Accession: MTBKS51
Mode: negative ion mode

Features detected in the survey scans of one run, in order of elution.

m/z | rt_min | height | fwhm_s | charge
466.965 | 2.33 | 2.5e1 | 4 | -
472.961 | 2.33 | 1.9e1 | 4 | -
226.887 | 2.33 | 1.7e1 | 3 | -
183.016 | 2.34 | 1.5e1 | 5 | -
152.900 | 2.35 | 3.1e1 | 3 | -
152.895 | 2.36 | 1.9e1 | 5 | -
113.024 | 2.36 | 5.1e0 | 4 | -
404.073 | 2.37 | 3.7e1 | 3 | -
538.133 | 2.38 | 2.8e1 | 3 | -
620.021 | 2.38 | 8.1e0 | 6 | -
861.101 | 2.39 | 8.1e0 | 4 | -
231.977 | 2.40 | 9.1e0 | 6 | -
229.021 | 2.40 | 6.1e0 | 4 | -
163.042 | 2.41 | 3.8e1 | 2 | -
345.924 | 2.41 | 1.0e1 | 3 | -
367.073 | 2.42 | 3.1e1 | 2 | -
142.946 | 2.44 | 1.5e1 | 3 | -
468.983 | 2.44 | 1.2e1 | 3 | -
767.034 | 2.44 | 7.1e0 | 4 | -
306.077 | 2.45 | 8.1e0 | 4 | -
118.995 | 2.45 | 7.7e0 | 7 | -
504.084 | 2.46 | 1.8e1 | 3 | -
103.924 | 2.46 | 1.0e1 | 6 | -
401.997 | 2.47 | 4.2e1 | 4 | -
183.020 | 2.48 | 1.8e1 | 6 | -
113.026 | 2.48 | 9.1e0 | 5 | -
218.879 | 2.48 | 6.2e0 | 4 | -
229.019 | 2.48 | 5.1e0 | 4 | -
565.047 | 2.49 | 9.1e0 | 6 | -
206.974 | 2.49 | 1.0e1 | 4 | -
162.990 | 2.49 | 8.1e0 | 4 | -
116.928 | 2.51 | 1.7e1 | 16 | -
305.075 | 2.51 | 1.3e1 | 4 | -
162.897 | 2.51 | 6.1e0 | 4 | -
152.900 | 2.53 | 1.3e1 | 10 | -
425.027 | 2.54 | 7.1e0 | 5 | -
504.089 | 2.55 | 3.1e1 | 4 | -
611.156 | 2.55 | 3.0e1 | 6 | -
103.919 | 2.55 | 9.1e0 | 8 | -
114.057 | 2.55 | 6.1e0 | 3 | -
536.966 | 2.55 | 4.1e0 | 5 | -
145.934 | 2.56 | 1.5e1 | 3 | -
146.938 | 2.56 | 8.2e0 | 6 | -
147.046 | 2.57 | 3.9e1 | 3 | -
534.107 | 2.58 | 3.8e1 | 3 | -
536.111 | 2.58 | 1.1e1 | 3 | -
338.092 | 2.59 | 3.3e1 | 3 | -
507.040 | 2.60 | 1.5e1 | 2 | -
342.070 | 2.60 | 1.8e1 | 3 | -
190.928 | 2.60 | 7.1e0 | 4 | -
118.994 | 2.60 | 6.2e0 | 6 | -
117.931 | 2.60 | 6.1e0 | 4 | -
369.101 | 2.61 | 1.4e1 | 5 | -
162.986 | 2.61 | 8.1e0 | 4 | -
112.984 | 2.62 | 6.1e0 | 4 | -
118.998 | 2.63 | 4.4e0 | 3 | -
435.006 | 2.64 | 6.1e0 | 4 | -
114.057 | 2.65 | 2.5e1 | 4 | -
173.873 | 2.65 | 5.1e0 | 7 | -
167.036 | 2.66 | 2.1e1 | 2 | -
461.010 | 2.66 | 1.1e1 | 3 | -
109.032 | 2.66 | 7.1e0 | 5 | -
206.976 | 2.66 | 7.1e0 | 3 | -
368.993 | 2.66 | 2.7e1 | 2 | -
152.016 | 2.66 | 2.5e1 | 3 | -
156.072 | 2.66 | 1.3e1 | 6 | -
404.985 | 2.67 | 1.4e1 | 3 | -
161.048 | 2.67 | 9.1e0 | 4 | -
101.025 | 2.68 | 1.2e1 | 3 | -
115.040 | 2.68 | 1.0e1 | 3 | -
612.152 | 2.69 | 6.1e0 | 5 | -
535.089 | 2.69 | 4.1e0 | 5 | -
406.030 | 2.71 | 1.2e1 | 5 | -
178.976 | 2.71 | 5.1e0 | 4 | -
421.129 | 2.71 | 2.4e1 | 4 | -
116.932 | 2.72 | 2.4e1 | 10 | -
156.899 | 2.72 | 9.1e0 | 4 | -
134.986 | 2.72 | 7.1e0 | 3 | -
373.054 | 2.75 | 2.6e1 | 10 | -
316.075 | 2.75 | 5.7e0 | 4 | -
115.926 | 2.75 | 4.1e0 | 5 | -
145.932 | 2.76 | 5.1e0 | 6 | -
508.105 | 2.77 | 2.5e1 | 3 | -
279.959 | 2.77 | 2.3e1 | 4 | -
514.230 | 2.77 | 1.7e1 | 4 | -
176.850 | 2.77 | 4.1e0 | 5 | -
384.049 | 2.78 | 3.3e1 | 3 | -
495.076 | 2.82 | 2.3e1 | 3 | -
376.052 | 2.82 | 1.0e1 | 3 | -
162.901 | 2.82 | 8.1e0 | 7 | -
558.048 | 2.86 | 2.5e1 | 2 | -
531.007 | 2.87 | 4.5e1 | 2 | -
979.182 | 2.87 | 4.4e1 | 3 | -
534.021 | 2.87 | 3.2e1 | 3 | -
1012.104 | 2.87 | 3.1e1 | 2 | -
575.014 | 2.87 | 2.2e1 | 4 | -
338.027 | 2.87 | 1.1e1 | 4 | -
549.023 | 2.88 | 4.3e1 | 3 | -
703.958 | 2.88 | 6.1e0 | 3 | -
611.161 | 2.90 | 1.4e1 | 5 | -
